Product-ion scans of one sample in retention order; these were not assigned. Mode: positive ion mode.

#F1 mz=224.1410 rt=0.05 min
ms2 = [(58.0666, 5), (79.0538, 8), (93.0706, 31), (97.9683, 10), (101.9503, 14), (119.0506, 4), (121.0653, 26), (122.0682, 4), (138.9705, 3), (141.9377, 2), (141.9609, 2), (153.9123, 3), (165.0554, 100), (165.9107, 4), (166.0492, 3), (166.0596, 6), (167.9138, 4), (182.9585, 3)]

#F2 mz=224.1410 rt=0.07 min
ms2 = [(79.0550, 8), (91.0545, 4), (93.0704, 30), (94.0756, 2), (97.9468, 2), (97.9707, 8), (101.9504, 9), (119.0473, 3), (121.0648, 32), (122.0701, 3), (137.9647, 2), (138.9722, 3), (141.9614, 4), (165.0561, 100), (165.9149, 4), (166.0595, 11), (167.9141, 3), (182.9615, 2)]

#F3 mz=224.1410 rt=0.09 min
ms2 = [(58.0645, 2), (60.0807, 4), (79.0543, 9), (91.0563, 5), (93.0708, 34), (97.9694, 8), (101.9507, 10), (121.0649, 32), (122.0706, 3), (137.9660, 2), (138.9694, 3), (141.9597, 3), (142.9791, 2), (149.9064, 2), (153.9111, 2), (165.0553, 100), (165.9155, 2), (166.0594, 10), (167.9128, 5), (182.9634, 2)]

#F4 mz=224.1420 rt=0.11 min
ms2 = [(58.0648, 3), (60.0814, 2), (79.0538, 13), (93.0709, 38), (94.0749, 3), (97.9695, 9), (101.9508, 5), (113.9643, 2), (119.0485, 4), (121.0651, 36), (141.9578, 3), (165.0553, 100), (166.0601, 14), (167.0592, 2), (167.9090, 2), (182.9635, 3), (190.9360, 2), (207.0321, 2)]

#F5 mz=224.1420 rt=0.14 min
ms2 = [(58.0648, 2), (60.0815, 4), (79.0537, 8), (91.0545, 4), (93.0712, 34), (94.0722, 3), (97.9690, 12), (101.9501, 6), (119.0495, 5), (121.0642, 25), (122.0680, 4), (141.9605, 5), (142.9784, 2), (145.9312, 2), (149.9066, 2), (165.0551, 100), (165.9114, 2), (166.0578, 12), (167.9171, 4), (190.9325, 2)]

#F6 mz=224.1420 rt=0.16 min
ms2 = [(58.0648, 3), (60.0814, 4), (79.0540, 5), (91.0555, 4), (93.0709, 36), (94.0737, 2), (97.9696, 9), (101.9514, 10), (119.0504, 5), (121.0659, 32), (138.9724, 3), (141.9586, 3), (165.0554, 100), (166.0617, 8), (167.0618, 2), (167.9143, 5), (168.9086, 3), (182.9605, 3)]

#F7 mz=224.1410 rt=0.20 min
ms2 = [(58.0658, 3), (60.0806, 3), (79.0549, 7), (93.0705, 30), (94.0731, 4), (97.9684, 7), (101.9490, 9), (121.0652, 25), (122.0692, 2), (141.9566, 5), (153.9116, 2), (165.0548, 100), (165.9081, 5), (166.0578, 13), (207.0218, 2)]

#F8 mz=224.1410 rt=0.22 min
ms2 = [(58.0673, 2), (60.0829, 3), (79.0548, 8), (91.0537, 2), (93.0710, 34), (97.9705, 10), (101.9504, 7), (113.9633, 3), (119.0487, 2), (120.0550, 2), (121.0656, 25), (122.0697, 3), (141.9592, 4), (142.9740, 2), (165.0551, 100), (165.9097, 4), (166.0524, 7), (166.0642, 6), (167.9132, 3), (182.9643, 3), (190.9325, 4)]

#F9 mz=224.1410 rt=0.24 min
ms2 = [(79.0546, 9), (91.0554, 2), (93.0701, 29), (94.0727, 2), (97.9695, 5), (101.9498, 11), (113.9623, 2), (119.0495, 6), (121.0655, 27), (122.0691, 2), (137.9609, 2), (141.9354, 3), (141.9619, 3), (165.0553, 100), (165.9165, 2), (166.0590, 11), (167.9212, 3), (190.9398, 3)]

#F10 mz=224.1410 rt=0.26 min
ms2 = [(58.0662, 4), (60.0819, 3), (79.0542, 8), (91.0556, 3), (93.0703, 37), (94.0732, 2), (97.9689, 6), (101.9506, 7), (119.0474, 3), (121.0659, 23), (122.0688, 3), (138.9707, 3), (141.9583, 7), (165.0555, 100), (165.9132, 3), (166.0591, 8), (167.9149, 2), (182.9647, 3)]

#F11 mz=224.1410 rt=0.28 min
ms2 = [(58.0638, 3), (60.0808, 3), (77.0379, 3), (79.0535, 8), (93.0714, 34), (97.9689, 7), (101.9499, 7), (119.0508, 6), (120.0544, 2), (121.0653, 28), (137.9647, 3), (141.9372, 2), (141.9539, 4), (141.9622, 2), (165.0554, 100), (166.0596, 8), (167.9141, 2), (190.9352, 5)]

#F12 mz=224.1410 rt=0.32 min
ms2 = [(58.0650, 3), (79.0542, 6), (91.0582, 2), (93.0706, 36), (97.9691, 16), (101.9508, 10), (119.0490, 4), (121.0651, 30), (137.9643, 2), (138.9686, 2), (141.9591, 6), (142.9743, 3), (165.0553, 100), (165.9102, 4), (166.0571, 13), (167.9163, 4), (182.9649, 3)]

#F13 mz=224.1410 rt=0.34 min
ms2 = [(60.0802, 3), (79.0544, 7), (91.0551, 2), (93.0707, 33), (94.0755, 3), (97.9694, 5), (101.9508, 8), (119.0511, 3), (121.0659, 20), (122.0711, 2), (137.9668, 3), (141.9622, 3), (149.9017, 3), (153.9097, 2), (165.0558, 100), (165.0859, 2), (165.9126, 3), (166.0605, 10), (167.9093, 2), (182.9618, 3)]

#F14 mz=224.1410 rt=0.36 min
ms2 = [(58.0651, 3), (60.0797, 3), (79.0531, 9), (93.0699, 25), (94.0727, 2), (97.9704, 3), (101.9505, 6), (119.0496, 6), (121.0650, 29), (122.0694, 4), (138.9128, 6), (138.9681, 3), (142.9795, 3), (144.9393, 2), (163.9729, 3), (165.0553, 100), (166.0602, 8), (166.9601, 6), (182.9030, 26), (182.9423, 3), (182.9636, 8), (185.9082, 2)]

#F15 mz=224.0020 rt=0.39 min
ms2 = [(58.0652, 3), (79.0548, 7), (93.0720, 30), (101.9495, 7), (119.0547, 3), (121.0661, 27), (122.0689, 3), (138.9131, 24), (140.9683, 3), (145.0127, 4), (154.9045, 4), (165.0547, 89), (166.0593, 3), (166.9602, 5), (181.8996, 5), (182.9032, 100), (182.9622, 17), (183.9638, 10), (184.9534, 3), (184.9644, 8), (186.0437, 3), (200.9740, 4)]

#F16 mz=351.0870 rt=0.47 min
ms2 = [(85.0281, 18), (97.0335, 15), (127.0407, 24), (130.0492, 11), (130.0895, 21), (145.0493, 17), (174.0745, 53), (183.0525, 35), (190.1082, 13), (191.1043, 12), (208.0593, 33), (238.0698, 20), (245.0513, 53), (256.0817, 28), (263.0567, 15), (269.1144, 95), (270.1196, 16), (281.1139, 16), (299.1228, 13), (317.1347, 100), (318.1389, 14), (335.1504, 16)]

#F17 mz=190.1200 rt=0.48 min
ms2 = [(58.0655, 4), (84.0449, 3), (84.0809, 13), (95.0508, 3), (100.0772, 3), (102.0557, 100), (111.0449, 4), (121.0304, 2), (124.0754, 2), (128.0707, 7), (129.0561, 3), (130.0497, 4), (130.0867, 60), (132.0661, 3), (146.0825, 3), (149.0272, 18), (172.0969, 18), (173.0968, 2), (174.0763, 6)]

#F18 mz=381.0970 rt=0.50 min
ms2 = [(85.0291, 25), (182.0312, 20), (188.0334, 28), (191.0389, 44), (197.0383, 32), (201.0161, 92), (206.0432, 28), (219.0276, 100), (278.0635, 31), (287.0674, 33), (322.0013, 20)]

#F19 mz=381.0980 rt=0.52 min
ms2 = [(150.9520, 41), (171.9792, 22), (175.1146, 19), (191.9542, 24), (201.0171, 72), (201.9580, 49), (202.9602, 24), (208.0655, 21), (210.0631, 20), (213.0053, 26), (215.9696, 17), (219.0255, 100), (220.0321, 27), (226.9813, 47), (246.9811, 21), (252.8280, 33), (270.9729, 65), (288.9820, 55), (297.1070, 19), (303.0092, 18), (306.9982, 46), (337.1557, 44)]

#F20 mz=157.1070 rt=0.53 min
ms2 = [(69.0344, 2), (72.0452, 6), (83.0615, 2), (84.0449, 6), (85.0289, 20), (97.9951, 4), (102.0552, 2), (107.0009, 6), (111.0926, 100), (112.0768, 5), (112.0954, 7), (114.0563, 3), (116.0061, 5), (130.0511, 8), (130.0875, 30), (131.0905, 2)]

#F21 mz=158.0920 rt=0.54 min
ms2 = [(69.0343, 6), (72.0448, 15), (76.9986, 6), (84.0452, 9), (85.0288, 35), (86.0042, 10), (87.0461, 3), (97.9952, 19), (99.9886, 5), (102.0563, 6), (107.0009, 45), (107.9974, 5), (111.0924, 100), (112.0754, 12), (112.0942, 12), (114.0554, 8), (116.0064, 31), (117.0027, 5), (130.0499, 15), (130.0871, 60), (131.0899, 4), (140.0717, 9)]

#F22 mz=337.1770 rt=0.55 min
ms2 = [(114.0915, 12), (130.0504, 8), (150.9513, 8), (158.0816, 68), (159.0846, 8), (175.1083, 13), (187.1081, 7), (194.0812, 8), (208.0601, 55), (209.0639, 8), (226.0703, 10), (233.9881, 11), (238.0708, 29), (253.1188, 98), (254.1208, 12), (256.0811, 27), (261.9825, 36), (265.1164, 9), (283.1281, 17), (301.1393, 100), (302.1423, 17), (319.1494, 23)]

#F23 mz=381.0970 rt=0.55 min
ms2 = [(85.0276, 21), (134.9786, 22), (150.9522, 37), (162.9675, 23), (171.9814, 17), (186.9960, 28), (191.9567, 16), (199.9728, 17), (201.0149, 100), (201.9566, 46), (215.9774, 28), (216.9895, 25), (219.0253, 97), (226.9812, 26), (233.9921, 23), (240.9837, 59), (252.8301, 29), (261.9754, 20), (270.9691, 24), (288.9837, 18), (302.9803, 18), (306.9911, 22)]

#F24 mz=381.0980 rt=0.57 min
ms2 = [(150.9508, 33), (155.0327, 28), (201.0186, 100), (215.9737, 25), (219.0314, 37), (226.9854, 32), (232.9807, 24), (233.9847, 31), (244.9937, 22), (247.0420, 23), (254.9791, 26), (260.9816, 29), (261.9840, 29), (262.0038, 24), (263.9868, 23), (270.9716, 67), (287.0731, 25), (288.9861, 32), (302.9372, 24), (305.0620, 21), (306.9906, 31), (323.0217, 29)]

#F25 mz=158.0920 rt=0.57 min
ms2 = [(58.9867, 6), (67.9928, 6), (72.0447, 7), (76.9991, 12), (79.0217, 7), (84.0447, 7), (85.0296, 16), (86.0042, 19), (97.9951, 53), (98.9919, 10), (99.9917, 6), (107.0007, 100), (108.0001, 7), (108.9950, 5), (111.0923, 40), (112.0767, 5), (112.0947, 5), (116.0061, 61), (130.0506, 10), (130.0871, 28), (137.0028, 4), (144.9865, 4)]

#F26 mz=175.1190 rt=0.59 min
ms2 = [(76.9979, 4), (79.0212, 3), (84.0447, 32), (85.0470, 2), (86.0039, 6), (97.9946, 19), (98.9923, 3), (107.0007, 43), (107.9996, 4), (112.0769, 3), (116.0064, 34), (117.0038, 3), (129.1024, 24), (130.0494, 18), (130.0869, 5), (134.9553, 4), (137.0014, 12), (138.0010, 2), (146.0078, 2), (158.0815, 100), (159.0848, 12)]

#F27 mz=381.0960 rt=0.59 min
ms2 = [(98.9684, 25), (150.9529, 97), (191.9522, 39), (201.9562, 31), (213.0061, 17), (214.9820, 21), (215.0037, 16), (219.0258, 53), (226.9828, 96), (233.9806, 18), (244.9895, 19), (250.8794, 21), (252.8262, 17), (261.9732, 17), (262.0193, 23), (262.9901, 24), (270.9728, 100), (288.9822, 74), (291.0912, 23), (305.0263, 17), (306.9922, 48), (329.0294, 16)]

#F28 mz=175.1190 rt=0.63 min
ms2 = [(76.9971, 9), (79.0223, 8), (84.0455, 26), (86.0055, 12), (97.9944, 39), (98.9953, 5), (99.9901, 4), (107.0003, 91), (107.9965, 8), (108.9968, 8), (112.0785, 5), (116.0071, 75), (117.0051, 11), (129.1021, 20), (130.0514, 15), (130.0891, 4), (134.9558, 14), (134.9800, 3), (137.0039, 30), (157.0952, 3), (158.0820, 100), (159.0857, 9)]

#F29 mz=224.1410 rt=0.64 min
ms2 = [(58.0644, 3), (79.0551, 6), (91.0541, 3), (93.0700, 34), (94.0736, 4), (119.0504, 5), (121.0645, 33), (122.0692, 3), (146.9980, 9), (148.9573, 4), (150.9514, 3), (165.0550, 100), (166.0596, 11), (178.9455, 3)]

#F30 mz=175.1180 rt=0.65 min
ms2 = [(76.9991, 10), (79.0197, 5), (84.0438, 19), (86.0044, 12), (97.9957, 36), (98.9783, 3), (98.9922, 3), (107.0005, 100), (107.9971, 10), (108.0091, 3), (108.9996, 4), (116.0055, 78), (117.0018, 9), (129.1038, 12), (130.0518, 7), (130.0849, 3), (134.9557, 14), (135.9485, 3), (137.0029, 17), (158.0810, 51), (158.9614, 6), (159.0834, 4)]

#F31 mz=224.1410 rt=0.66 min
ms2 = [(58.0650, 4), (60.0819, 3), (79.0546, 5), (91.0535, 5), (93.0706, 38), (101.9515, 3), (117.9578, 2), (119.0502, 3), (121.0659, 32), (122.0687, 3), (123.0206, 2), (145.0068, 2), (145.0164, 3), (146.9964, 10), (147.9985, 3), (148.9566, 8), (148.9924, 3), (150.9528, 9), (165.0553, 100), (166.0589, 7), (182.9010, 2), (197.0219, 4)]

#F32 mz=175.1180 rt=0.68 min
ms2 = [(67.9911, 5), (76.9975, 10), (79.0221, 8), (84.0447, 30), (86.0035, 13), (97.9952, 56), (98.9721, 4), (98.9935, 5), (107.0010, 100), (107.9978, 10), (108.9949, 9), (116.0053, 94), (117.0050, 7), (129.1018, 20), (130.0508, 12), (134.9565, 28), (134.9807, 3), (135.9480, 6), (137.0030, 27), (158.0818, 72), (158.9583, 10), (159.0865, 6)]

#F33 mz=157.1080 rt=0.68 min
ms2 = [(67.9930, 3), (76.9989, 6), (79.0215, 4), (83.0602, 3), (85.0296, 2), (86.0047, 7), (97.9951, 29), (98.9926, 3), (107.0009, 46), (107.9978, 4), (108.9972, 2), (111.0925, 100), (112.0947, 9), (116.0062, 26), (117.0046, 4), (130.0876, 3)]

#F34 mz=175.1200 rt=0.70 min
ms2 = [(84.0450, 33), (129.1031, 23), (130.0507, 17), (130.0871, 4), (158.0822, 100), (158.1187, 3), (159.0852, 10)]

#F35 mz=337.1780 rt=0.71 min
ms2 = [(97.0289, 6), (111.0447, 6), (114.0918, 12), (158.0820, 67), (175.1079, 11), (185.0931, 6), (187.1079, 6), (194.0817, 10), (208.0611, 55), (209.0648, 7), (221.1284, 6), (226.0709, 7), (238.0713, 25), (253.1186, 88), (254.1222, 13), (255.1322, 6), (256.0819, 24), (265.1180, 9), (283.1289, 15), (301.1400, 100), (302.1431, 16), (319.1502, 20)]

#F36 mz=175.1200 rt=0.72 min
ms2 = [(84.0448, 31), (85.0297, 2), (97.9948, 3), (107.0004, 6), (116.0058, 4), (129.1028, 22), (130.0509, 15), (130.0874, 4), (158.0819, 100), (159.0846, 9)]

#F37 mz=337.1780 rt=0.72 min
ms2 = [(111.0447, 7), (114.0919, 12), (158.0822, 66), (175.1083, 11), (187.1066, 8), (194.0822, 10), (208.0610, 51), (209.0654, 6), (221.1295, 6), (226.0726, 9), (237.1245, 6), (238.0716, 26), (253.1190, 83), (254.1227, 13), (255.1304, 5), (256.0821, 24), (261.9831, 10), (265.1186, 8), (283.1296, 17), (301.1407, 100), (302.1436, 16), (319.1502, 16)]

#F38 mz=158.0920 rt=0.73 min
ms2 = [(67.9916, 7), (69.0330, 7), (72.0454, 19), (76.9982, 13), (79.0224, 7), (84.0449, 14), (85.0282, 23), (86.0041, 29), (97.9701, 7), (97.9946, 52), (98.9906, 6), (99.9898, 6), (107.0011, 100), (107.9979, 11), (108.9971, 11), (111.0926, 27), (112.0767, 6), (116.0062, 73), (117.0050, 7), (130.0472, 18), (130.0867, 48), (140.0673, 5)]

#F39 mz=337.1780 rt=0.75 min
ms2 = [(112.0759, 7), (114.0914, 12), (158.0820, 73), (175.1085, 10), (179.9640, 10), (187.1091, 10), (194.0815, 8), (208.0609, 55), (209.0645, 11), (221.1312, 7), (237.1226, 8), (238.0722, 24), (253.1184, 100), (254.1208, 19), (255.1288, 8), (256.0818, 25), (261.9848, 18), (265.1175, 9), (283.1288, 17), (301.1405, 94), (302.1396, 11), (319.1502, 21)]

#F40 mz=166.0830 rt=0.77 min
ms2 = [(62.0194, 14), (79.0212, 34), (84.9588, 9), (96.9616, 82), (102.9299, 11), (105.9815, 54), (106.9797, 11), (114.9866, 100), (115.9848, 11), (116.9097, 10), (123.9931, 20), (124.9573, 18), (125.9650, 9), (126.9544, 13), (128.9507, 58), (132.9429, 13), (134.9212, 39), (135.9272, 10), (144.9876, 11), (149.0445, 9), (149.9446, 48), (150.9510, 40)]

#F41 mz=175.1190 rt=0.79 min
ms2 = [(58.9871, 3), (76.9997, 8), (79.0216, 7), (84.0448, 34), (85.0447, 4), (86.0027, 10), (96.9631, 4), (97.9936, 33), (107.0000, 65), (107.9984, 6), (116.0059, 51), (117.0032, 9), (129.1029, 17), (130.0515, 25), (130.0869, 4), (131.0500, 3), (134.9567, 14), (137.0035, 13), (146.0102, 4), (158.0810, 100), (159.0854, 10), (160.0773, 4)]

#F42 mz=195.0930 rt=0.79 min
ms2 = [(69.0359, 2), (72.9390, 4), (98.0614, 3), (107.0016, 3), (109.0291, 5), (110.0718, 5), (113.9388, 3), (113.9619, 11), (114.9485, 4), (115.9380, 6), (118.9249, 14), (132.9605, 4), (133.9493, 28), (134.9557, 25), (135.0448, 7), (136.9311, 4), (138.0668, 100), (138.9680, 4), (139.0700, 7), (155.9748, 4), (156.9844, 5), (181.0477, 3)]

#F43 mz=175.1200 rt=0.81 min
ms2 = [(58.9864, 4), (76.9987, 9), (84.0443, 32), (86.0061, 10), (97.9952, 31), (99.9840, 5), (107.0006, 77), (107.0898, 4), (107.9991, 8), (108.9973, 4), (116.0058, 59), (116.9751, 4), (117.0042, 5), (118.0890, 5), (122.9409, 4), (129.1032, 19), (130.0518, 15), (134.9558, 18), (137.0021, 18), (138.0006, 4), (158.0816, 100), (159.0873, 3)]

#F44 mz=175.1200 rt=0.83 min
ms2 = [(67.9934, 5), (76.9955, 5), (77.0033, 7), (79.0202, 5), (84.0443, 19), (86.0029, 7), (96.9617, 9), (97.9946, 46), (98.9955, 5), (107.0012, 100), (108.0036, 6), (116.0061, 90), (117.9368, 5), (129.1016, 16), (130.0501, 9), (134.9581, 26), (137.0009, 19), (137.9391, 5), (149.0232, 7), (158.0825, 57), (158.9602, 11), (159.0844, 5)]

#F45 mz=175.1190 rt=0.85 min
ms2 = [(67.9907, 5), (77.0006, 8), (84.0445, 16), (86.0023, 11), (96.9594, 8), (97.9956, 27), (99.9890, 4), (107.0011, 100), (107.9990, 9), (116.0059, 55), (117.0046, 5), (117.9359, 7), (129.1021, 14), (130.0501, 14), (130.0865, 4), (134.9571, 20), (137.0024, 20), (138.0010, 5), (158.0822, 53), (158.9531, 7), (158.9642, 4), (159.0856, 8)]

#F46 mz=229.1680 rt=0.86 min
ms2 = [(61.0111, 3), (70.0655, 6), (86.0619, 4), (98.0601, 5), (102.9301, 3), (124.0751, 3), (132.9409, 10), (133.9420, 3), (134.9574, 4), (142.0867, 22), (143.0894, 5), (150.9518, 100), (151.9543, 7), (152.9472, 8), (152.9608, 4), (158.0830, 3), (170.0795, 3), (180.9444, 8), (182.0778, 3), (189.9341, 3), (194.0838, 5), (210.9539, 8)]

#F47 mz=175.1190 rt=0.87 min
ms2 = [(76.9973, 12), (79.0222, 9), (81.0248, 5), (84.0454, 16), (86.0043, 16), (89.9401, 5), (96.9603, 14), (97.9951, 45), (107.0005, 100), (107.9987, 16), (116.0068, 88), (117.9356, 12), (129.1037, 20), (130.0503, 11), (133.9484, 6), (134.9551, 33), (137.0011, 26), (138.0024, 4), (147.0319, 5), (158.0814, 60), (158.9589, 5), (159.0861, 6)]

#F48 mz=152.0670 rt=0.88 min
ms2 = [(72.9377, 17), (109.0508, 2), (110.0355, 30), (113.9637, 34), (125.0227, 2), (134.0462, 3), (135.0309, 100), (136.0153, 6), (136.0315, 6)]

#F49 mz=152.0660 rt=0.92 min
ms2 = [(70.9595, 2), (72.9373, 43), (102.9306, 2), (110.0351, 4), (111.9681, 6), (111.9844, 3), (113.9644, 100), (114.9657, 4), (123.0414, 3), (125.0256, 5), (135.0313, 13), (136.0402, 5), (136.0766, 4), (138.0942, 2)]

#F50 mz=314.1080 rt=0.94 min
ms2 = [(97.0289, 35), (98.0325, 2), (136.0626, 100), (137.0641, 8), (143.0172, 4), (161.0275, 3), (164.0568, 5), (178.0730, 4), (179.0381, 4), (248.0770, 2), (250.0931, 2), (278.0711, 2), (296.0812, 8)]

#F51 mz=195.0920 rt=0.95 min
ms2 = [(72.9358, 2), (79.0218, 1), (100.9143, 1), (110.0722, 4), (111.9675, 1), (113.9411, 1), (113.9622, 2), (114.9476, 1), (115.9385, 2), (116.0082, 1), (118.9256, 11), (125.0732, 1), (132.9608, 1), (133.9490, 15), (134.9562, 11), (135.0421, 2), (135.9523, 2), (136.9332, 2), (138.0671, 34), (139.0703, 2), (152.9476, 1), (195.0882, 100)]

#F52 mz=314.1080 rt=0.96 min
ms2 = [(97.0291, 40), (98.0328, 3), (136.0625, 100), (137.0645, 8), (143.0173, 4), (153.0192, 3), (161.0278, 3), (164.0572, 5), (178.0726, 3), (179.0386, 4), (248.0771, 3), (250.0938, 2), (278.0707, 2), (296.0817, 8)]

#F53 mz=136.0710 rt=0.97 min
ms2 = [(65.0381, 6), (76.9978, 13), (79.0237, 10), (80.9434, 7), (80.9762, 7), (86.0030, 51), (94.0375, 7), (96.0435, 7), (96.9599, 19), (97.9687, 8), (97.9947, 18), (98.9603, 100), (98.9833, 29), (106.9991, 88), (107.0502, 11), (108.0852, 12), (111.0228, 7), (111.0463, 7), (116.0059, 77), (116.9662, 9), (119.0347, 58), (121.9741, 6)]

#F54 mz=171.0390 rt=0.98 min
ms2 = [(71.9306, 8), (72.9378, 6), (81.0339, 10), (84.0461, 5), (89.9402, 85), (96.9610, 100), (97.9615, 6), (107.0140, 30), (109.0295, 51), (112.9574, 85), (113.9618, 10), (125.0245, 20), (127.0396, 38), (128.9514, 54), (129.9516, 9), (130.9674, 93), (131.9304, 6), (131.9738, 6), (135.0097, 10), (153.0196, 85), (155.9736, 5), (158.0822, 21)]

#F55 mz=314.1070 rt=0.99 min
ms2 = [(97.0297, 36), (98.0305, 3), (125.0241, 3), (136.0623, 100), (137.0649, 7), (143.0164, 4), (150.9491, 3), (153.0187, 13), (161.0272, 2), (164.0576, 7), (178.0726, 4), (179.0366, 3), (250.0903, 3), (296.0807, 9)]

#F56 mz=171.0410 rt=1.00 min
ms2 = [(81.0333, 14), (89.9404, 16), (96.9623, 15), (107.0130, 32), (109.0289, 60), (110.0330, 2), (112.9560, 13), (113.9605, 2), (125.0242, 32), (126.0263, 3), (127.0398, 53), (128.0432, 4), (128.9517, 13), (129.9547, 2), (130.9662, 12), (135.0075, 8), (153.0194, 100), (154.0227, 10), (158.0792, 4)]

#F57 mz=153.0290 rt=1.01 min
ms2 = [(72.9369, 18), (79.0179, 29), (97.0285, 8), (107.0132, 13), (113.9643, 37), (114.9644, 2), (125.0236, 100), (126.0276, 4), (143.0327, 4)]

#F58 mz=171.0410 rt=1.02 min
ms2 = [(71.9296, 2), (81.0337, 11), (89.9402, 14), (96.9613, 16), (97.9614, 2), (107.0133, 28), (108.0158, 2), (109.0287, 55), (110.0329, 5), (112.9566, 17), (113.9610, 3), (125.0241, 32), (126.0255, 2), (127.0402, 51), (128.0422, 4), (128.9512, 11), (130.9663, 13), (135.0085, 9), (153.0187, 100), (154.0221, 9), (158.0825, 4)]

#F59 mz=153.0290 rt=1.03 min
ms2 = [(72.9373, 30), (79.0178, 32), (80.0229, 2), (97.0301, 6), (107.0118, 17), (111.0912, 2), (113.9642, 63), (114.9654, 4), (116.0089, 4), (123.0110, 3), (125.0242, 100), (126.0266, 6), (143.0325, 4)]

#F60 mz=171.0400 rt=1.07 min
ms2 = [(71.9306, 4), (79.0192, 3), (81.0346, 12), (89.0721, 4), (89.9403, 21), (96.9614, 24), (97.0296, 3), (98.0603, 14), (107.0135, 32), (109.0296, 58), (110.0317, 7), (112.9562, 22), (125.0243, 27), (126.0282, 4), (127.0395, 54), (128.9510, 18), (129.9520, 2), (130.9672, 30), (135.0082, 6), (153.0189, 100), (154.0235, 11), (158.0810, 5)]

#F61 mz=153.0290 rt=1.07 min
ms2 = [(69.0342, 3), (70.9519, 3), (70.9590, 3), (71.9523, 5), (72.9373, 51), (79.0184, 29), (97.0299, 8), (97.9955, 3), (107.0000, 4), (107.0129, 15), (110.0361, 9), (111.9696, 5), (111.9833, 3), (112.0779, 2), (113.9643, 99), (114.9702, 4), (116.0048, 3), (123.0093, 3), (125.0239, 100), (126.0258, 5), (136.0142, 7), (143.0349, 4)]

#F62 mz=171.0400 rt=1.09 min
ms2 = [(81.0339, 13), (89.9405, 3), (96.9607, 5), (97.0305, 2), (107.0130, 26), (109.0289, 54), (110.0330, 4), (112.9564, 4), (125.0239, 31), (126.0267, 2), (127.0398, 46), (128.0439, 4), (128.9512, 4), (130.9678, 4), (135.0083, 8), (153.0188, 100), (154.0228, 11)]

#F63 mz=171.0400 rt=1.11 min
ms2 = [(79.0184, 4), (81.0342, 14), (84.0442, 4), (89.9407, 16), (96.9614, 21), (97.0297, 2), (107.0136, 28), (109.0294, 53), (110.0343, 4), (112.0773, 2), (112.9564, 19), (125.0250, 27), (126.0271, 2), (127.0400, 48), (128.0419, 5), (128.9527, 12), (130.9675, 15), (131.9297, 4), (135.0090, 7), (153.0195, 100), (154.0230, 8), (158.0796, 4)]

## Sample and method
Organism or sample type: Camellia sinensis
Material: green tea
Study: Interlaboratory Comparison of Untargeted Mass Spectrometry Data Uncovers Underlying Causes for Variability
